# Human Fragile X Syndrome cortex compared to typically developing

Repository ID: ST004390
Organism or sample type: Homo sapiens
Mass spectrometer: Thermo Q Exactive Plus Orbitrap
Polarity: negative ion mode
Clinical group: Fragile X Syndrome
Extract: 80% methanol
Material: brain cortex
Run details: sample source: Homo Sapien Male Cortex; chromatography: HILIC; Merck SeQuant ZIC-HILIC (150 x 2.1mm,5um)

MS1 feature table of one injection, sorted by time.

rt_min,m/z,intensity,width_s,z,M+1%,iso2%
7.77,567.206,3.4e4,17,-,-,-
7.79,71.012,1.6e5,6,-,-,-
7.79,185.012,1.3e5,20,-,-,-
7.79,138.019,4.4e4,46,-,-,-
7.82,96.968,2.6e5,9,-,-,-
7.82,326.065,2.4e5,10,1,16,39
7.82,309.076,1.6e5,19,1,13,-
7.82,284.049,1.2e5,17,-,-,-
7.82,245.125,6.4e4,15,-,-,-
7.82,193.815,6.4e4,21,-,-,-
7.82,396.095,5.2e4,23,-,-,-
7.82,188.067,4.9e4,27,-,-,-
7.82,170.997,4.5e4,7,-,-,-
7.82,245.078,4.4e4,17,-,-,-
7.82,143.555,4.4e4,13,-,-,-
7.82,88.003,3.2e4,7,-,-,-
7.82,498.164,1.5e5,14,1,21,-
7.82,293.082,7.5e4,18,-,-,-
7.82,486.221,4.9e4,27,-,-,-
7.82,366.057,4.8e4,12,-,-,-
7.84,80.915,2.2e5,9,-,-,-
7.84,85.028,1.8e5,124,-,-,-
7.84,201.801,1.3e5,24,-,-,-
7.84,279.089,6.7e4,19,-,-,-
7.84,103.998,4.4e4,43,-,-,-
7.84,122.032,4.3e4,26,-,-,-
7.84,167.836,3.9e4,6,-,-,-
7.84,497.168,4.2e4,16,-,-,-
7.86,382.551,1.7e5,33,2,31,-
7.86,565.202,1.7e5,13,-,-,-
7.86,262.996,1.0e5,10,-,-,-
7.86,171.077,8.1e4,19,-,-,-
7.86,94.924,6.9e4,17,-,-,-
7.86,146.017,5.0e4,17,-,-,-
7.86,165.047,3.9e4,6,-,-,-
7.86,209.030,3.8e4,19,-,-,-
7.87,335.065,9.3e4,19,-,-,-
7.87,412.072,3.8e4,10,-,-,-
7.89,78.918,2.1e5,20,-,-,-
7.89,164.835,1.8e5,21,-,-,-
7.89,134.864,1.8e5,30,-,-,-
7.89,92.927,1.2e5,13,-,-,-
7.89,260.998,1.1e5,10,-,-,-
7.89,288.993,6.2e4,11,-,-,-
7.89,545.223,6.1e4,19,-,-,-
7.89,228.965,4.3e4,19,-,-,-
7.89,399.096,4.1e4,21,-,-,-
7.89,607.134,3.8e4,16,-,-,-
7.89,428.146,2.4e5,13,-,-,-
7.89,261.055,1.0e5,14,-,-,-
7.89,272.944,6.2e4,17,-,-,-
7.89,270.946,5.9e4,14,-,-,-
7.89,566.205,3.9e4,16,-,-,-
7.91,132.867,3.3e5,21,-,-,-
7.91,74.023,2.4e5,6,-,-,-
7.91,228.009,1.7e5,21,-,-,-
7.91,170.045,1.4e5,17,-,-,-
7.91,308.116,7.7e4,13,1,23,-
7.91,213.088,7.1e4,33,-,-,-
7.91,220.082,6.1e4,8,-,-,-
7.91,300.130,6.1e4,10,-,-,-
7.91,313.041,5.8e4,14,-,-,-
7.91,289.117,5.1e4,18,-,-,-
7.91,249.109,5.1e4,11,-,-,-
7.91,135.044,5.0e4,34,-,-,-
7.91,217.119,4.5e4,13,-,-,-
7.91,159.102,4.2e4,6,-,-,-
7.91,192.022,3.9e4,7,-,-,-
7.91,72.008,3.8e4,10,-,-,-
7.91,98.060,3.3e4,13,-,-,-
7.92,427.126,2.0e5,14,1,15,-
7.92,248.044,7.3e4,20,-,-,-
7.92,458.141,4.2e4,13,-,-,-
7.94,96.968,2.9e5,7,-,-,-
7.94,71.012,2.1e5,13,-,-,-
7.94,245.114,1.9e5,27,1,14,-
7.94,134.894,1.5e5,27,-,-,-
7.94,192.988,1.2e5,30,-,-,-
7.94,89.020,8.5e4,14,-,-,-
7.94,259.105,6.1e4,19,-,-,-
7.94,136.891,5.9e4,20,-,-,-
7.94,174.040,5.4e4,20,-,-,-
7.94,290.991,5.3e4,13,-,-,-
7.94,426.130,5.3e4,13,-,-,-
7.94,276.057,1.2e5,17,-,-,-
7.94,456.141,5.9e4,11,-,-,-
7.94,307.097,5.3e4,13,-,-,-
7.94,321.001,3.7e4,14,-,-,-
7.94,336.111,3.2e4,11,-,-,-
7.96,239.077,2.8e5,18,-,-,-
7.96,457.137,2.4e5,11,-,-,-
7.96,85.028,2.0e5,30,-,-,-
7.96,149.044,1.5e5,19,-,-,-
7.96,766.110,1.3e5,27,-,-,-
7.96,385.116,1.1e5,28,1,23,-
7.96,194.022,9.8e4,10,-,-,-
7.96,136.862,9.1e4,30,-,-,-
7.96,83.012,8.7e4,50,-,-,-
7.96,270.110,7.2e4,19,-,-,-
7.96,318.131,5.1e4,19,-,-,-
